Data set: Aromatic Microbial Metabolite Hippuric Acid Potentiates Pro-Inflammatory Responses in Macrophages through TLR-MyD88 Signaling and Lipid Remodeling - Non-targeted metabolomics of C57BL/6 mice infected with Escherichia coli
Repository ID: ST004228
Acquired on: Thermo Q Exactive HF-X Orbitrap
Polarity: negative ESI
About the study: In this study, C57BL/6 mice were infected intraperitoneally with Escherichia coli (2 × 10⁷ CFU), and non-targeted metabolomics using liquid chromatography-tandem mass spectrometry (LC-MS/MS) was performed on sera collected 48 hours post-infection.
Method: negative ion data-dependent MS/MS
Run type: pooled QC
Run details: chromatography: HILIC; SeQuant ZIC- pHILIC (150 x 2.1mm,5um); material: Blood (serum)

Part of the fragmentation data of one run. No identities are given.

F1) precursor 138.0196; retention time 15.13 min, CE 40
strong (>30%): 75.765 78.604 133.707

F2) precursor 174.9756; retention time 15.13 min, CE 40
strong (>30%): 78.959 156.946

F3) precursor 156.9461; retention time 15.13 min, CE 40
strong (>30%): 78.959 156.946

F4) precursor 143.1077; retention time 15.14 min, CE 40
strong (>30%): 69.137 81.754 85.857 91.328 91.383 93.957 95.405 99.926

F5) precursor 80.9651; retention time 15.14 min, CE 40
strong (>30%): 78.959 80.965
weak (<5%): 56.906

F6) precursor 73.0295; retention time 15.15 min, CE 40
strong (>30%): 73.029
weak (<5%): 58.053

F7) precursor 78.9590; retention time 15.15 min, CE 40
strong (>30%): 78.959
weak (<5%): 78.919

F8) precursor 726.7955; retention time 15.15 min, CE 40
strong (>30%): 356.855 374.867
medium (5-30%): 78.959 156.946 276.891 278.869 338.859 550.831
weak (<5%): 61.984 269.794 323.326 565.165 639.306 661.619

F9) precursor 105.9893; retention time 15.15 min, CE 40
strong (>30%): 59.996 78.959
medium (5-30%): 55.503 88.856 100.350

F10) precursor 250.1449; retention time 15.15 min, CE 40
strong (>30%): 250.145
medium (5-30%): 78.959 178.051 216.852 231.875
weak (<5%): 73.956 82.890 179.058 179.807 205.125 217.849 218.118 232.873 234.112

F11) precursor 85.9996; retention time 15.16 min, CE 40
strong (>30%): 86.000
medium (5-30%): 50.276 72.338 78.193

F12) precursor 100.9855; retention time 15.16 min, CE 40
strong (>30%): 69.666

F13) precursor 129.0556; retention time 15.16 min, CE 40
strong (>30%): 51.468 61.544

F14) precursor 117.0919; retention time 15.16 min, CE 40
strong (>30%): 99.926

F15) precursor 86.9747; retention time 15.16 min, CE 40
strong (>30%): 78.959
weak (<5%): 76.980

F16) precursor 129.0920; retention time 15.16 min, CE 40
strong (>30%): 129.092
medium (5-30%): 54.019 61.977 96.302

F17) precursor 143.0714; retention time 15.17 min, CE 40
strong (>30%): 75.681 88.459 97.358

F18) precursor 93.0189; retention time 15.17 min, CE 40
strong (>30%): 65.040 73.011 74.991 76.988

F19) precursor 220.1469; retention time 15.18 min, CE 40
strong (>30%): 220.147
medium (5-30%): 148.053 205.123
weak (<5%): 55.036 55.044 55.047 82.910 164.086 204.117

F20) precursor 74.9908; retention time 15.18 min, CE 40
strong (>30%): 59.967 74.991 74.994
medium (5-30%): 73.029
weak (<5%): 60.518 61.483 67.787

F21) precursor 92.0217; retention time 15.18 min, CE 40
strong (>30%): 75.990
medium (5-30%): 68.982 74.991 75.994 92.021

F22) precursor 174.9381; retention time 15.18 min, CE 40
strong (>30%): 78.959 156.946

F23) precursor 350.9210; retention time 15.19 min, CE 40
strong (>30%): 156.946 174.957
medium (5-30%): 78.959

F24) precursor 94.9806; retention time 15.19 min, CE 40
strong (>30%): 77.970
weak (<5%): 56.528

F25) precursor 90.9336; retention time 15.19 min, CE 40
strong (>30%): 74.991
medium (5-30%): 59.967 90.934

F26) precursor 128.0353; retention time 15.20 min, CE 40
strong (>30%): 55.212 61.277 128.035

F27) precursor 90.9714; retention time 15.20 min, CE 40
strong (>30%): 74.991
medium (5-30%): 59.967

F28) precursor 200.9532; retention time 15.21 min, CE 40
strong (>30%): 156.946 200.953
medium (5-30%): 78.959
weak (<5%): 72.031

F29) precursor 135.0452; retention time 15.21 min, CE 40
strong (>30%): 90.934 135.046

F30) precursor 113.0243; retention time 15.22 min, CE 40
strong (>30%): 68.996
medium (5-30%): 55.197 56.875 57.434 72.446

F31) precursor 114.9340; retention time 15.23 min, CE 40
strong (>30%): 97.931 114.934
medium (5-30%): 53.061 71.050

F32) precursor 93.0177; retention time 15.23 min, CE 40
strong (>30%): 65.040 74.991 76.987
medium (5-30%): 73.011

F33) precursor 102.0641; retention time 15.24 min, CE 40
strong (>30%): 61.456 73.029

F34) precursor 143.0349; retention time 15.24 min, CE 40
strong (>30%): 52.144 59.388 64.386 75.955 84.181 118.668

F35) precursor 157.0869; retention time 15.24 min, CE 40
strong (>30%): 78.959

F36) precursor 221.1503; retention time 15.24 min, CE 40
strong (>30%): 221.151
medium (5-30%): 93.035 137.024 206.127
weak (<5%): 203.775

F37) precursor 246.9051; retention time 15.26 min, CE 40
strong (>30%): 246.905
medium (5-30%): 78.959
weak (<5%): 50.015 89.937 111.078

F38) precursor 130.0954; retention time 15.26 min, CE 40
strong (>30%): 83.692 85.212 96.479

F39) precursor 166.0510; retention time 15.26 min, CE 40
strong (>30%): 79.957 166.054
medium (5-30%): 136.053 150.010
weak (<5%): 68.996 80.965 149.049 151.027

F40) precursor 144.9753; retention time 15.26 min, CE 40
strong (>30%): 53.044 85.924

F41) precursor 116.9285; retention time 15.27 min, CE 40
strong (>30%): 100.926
medium (5-30%): 54.106 56.243 57.466 57.659

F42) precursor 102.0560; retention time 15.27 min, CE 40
strong (>30%): 51.223 66.669 73.029 102.056

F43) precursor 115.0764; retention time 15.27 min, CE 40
strong (>30%): 99.926
medium (5-30%): 72.512 108.250

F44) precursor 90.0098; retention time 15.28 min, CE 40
strong (>30%): 90.010

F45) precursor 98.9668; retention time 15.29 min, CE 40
strong (>30%): 57.034 59.119 64.883

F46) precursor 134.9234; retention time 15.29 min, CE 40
strong (>30%): 93.034 107.050

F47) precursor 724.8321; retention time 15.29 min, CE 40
strong (>30%): 156.946 174.957 372.892
medium (5-30%): 104.951 276.894 336.867 354.879 460.952 547.078 595.168

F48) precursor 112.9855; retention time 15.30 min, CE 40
strong (>30%): 68.996
medium (5-30%): 65.760 74.376 89.696

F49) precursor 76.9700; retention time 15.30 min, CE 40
strong (>30%): 76.970
weak (<5%): 59.967 59.985 61.964

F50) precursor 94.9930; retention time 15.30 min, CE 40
strong (>30%): 76.970
medium (5-30%): 78.959 94.991

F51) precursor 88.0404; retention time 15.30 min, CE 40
strong (>30%): 78.959 79.937 80.964 88.040

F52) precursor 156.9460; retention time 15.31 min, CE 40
strong (>30%): 78.959 156.946

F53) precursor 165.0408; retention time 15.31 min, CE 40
strong (>30%): 149.010
medium (5-30%): 74.991 91.022 121.030 165.041
weak (<5%): 150.032

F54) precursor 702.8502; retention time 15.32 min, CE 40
strong (>30%): 156.947 174.957 350.922
medium (5-30%): 102.859 107.881 216.818 226.918

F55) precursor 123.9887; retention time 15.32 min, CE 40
strong (>30%): 51.242 53.084 72.791 95.326

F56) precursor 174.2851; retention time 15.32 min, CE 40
strong (>30%): 78.959 156.946

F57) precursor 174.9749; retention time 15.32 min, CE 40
strong (>30%): 78.959 156.946

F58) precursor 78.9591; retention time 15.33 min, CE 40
strong (>30%): 78.959
weak (<5%): 78.919

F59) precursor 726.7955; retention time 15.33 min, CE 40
strong (>30%): 356.857 374.868
medium (5-30%): 156.946 276.889 278.868 338.860 550.832
weak (<5%): 57.084 78.959 182.897

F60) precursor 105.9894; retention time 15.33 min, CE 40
strong (>30%): 59.996 78.959
medium (5-30%): 89.996
